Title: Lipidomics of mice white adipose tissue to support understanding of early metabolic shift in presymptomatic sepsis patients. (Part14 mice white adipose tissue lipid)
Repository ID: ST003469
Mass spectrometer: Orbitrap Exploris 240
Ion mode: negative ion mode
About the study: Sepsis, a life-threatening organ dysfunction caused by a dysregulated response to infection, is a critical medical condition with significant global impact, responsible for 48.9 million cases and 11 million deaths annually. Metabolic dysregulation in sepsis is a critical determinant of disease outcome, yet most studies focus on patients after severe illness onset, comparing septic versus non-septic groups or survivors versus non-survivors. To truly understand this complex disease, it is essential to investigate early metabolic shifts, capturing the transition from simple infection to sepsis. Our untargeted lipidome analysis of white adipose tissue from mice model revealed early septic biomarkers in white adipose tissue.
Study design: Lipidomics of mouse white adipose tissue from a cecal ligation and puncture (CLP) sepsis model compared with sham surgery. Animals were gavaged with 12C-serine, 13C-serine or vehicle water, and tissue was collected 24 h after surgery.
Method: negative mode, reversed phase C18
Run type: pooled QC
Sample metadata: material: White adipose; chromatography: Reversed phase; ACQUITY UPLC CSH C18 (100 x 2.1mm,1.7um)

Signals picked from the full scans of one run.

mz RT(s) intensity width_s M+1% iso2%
1007.235 751 4.3e5 14 93 98
900.594 751 6.4e5 14 51 14
1104.141 751 3.5e5 12 110 -
1039.229 753 1.2e6 13 41 19
963.270 753 5.3e5 11 - -
1061.141 753 4.2e5 12 - -
829.643 753 3.4e5 12 54 21
1041.090 753 3.0e5 16 - -
1088.148 753 3.0e5 13 87 82
962.564 754 3.0e5 14 - -
1036.096 755 2.3e6 16 72 69
1034.098 755 1.3e6 17 89 -
1070.207 755 3.9e5 15 - -
1160.053 755 3.7e5 16 - -
1052.172 756 4.2e5 12 - -
1053.169 758 4.4e5 13 - -
1051.175 759 3.5e5 9 - -
1062.066 760 6.7e5 8 64 58
1060.067 760 5.3e5 8 74 -
1070.093 760 5.1e5 8 80 103
1024.177 764 2.9e5 12 - -
893.155 764 2.5e6 16 82 71
1028.193 764 2.5e6 10 92 -
1090.060 764 2.4e6 13 97 -
1097.052 764 4.0e5 13 - -
1105.083 765 1.4e6 12 - -
1098.095 765 2.8e5 11 - -
794.570 766 8.6e5 12 50 16
1096.053 766 8.4e5 12 - -
1104.084 767 2.6e6 12 - -
1106.083 768 7.4e5 23 38 -
1116.137 768 4.3e5 24 - -
1085.132 768 2.9e5 9 - -
752.340 770 6.4e5 10 45 90
762.369 770 3.8e5 10 34 57
1117.138 770 2.8e5 25 80 -
1057.225 772 4.1e5 23 95 -
219.845 773 6.5e5 26 - -
1312.071 773 2.9e5 18 - -
221.842 773 4.2e5 27 - -
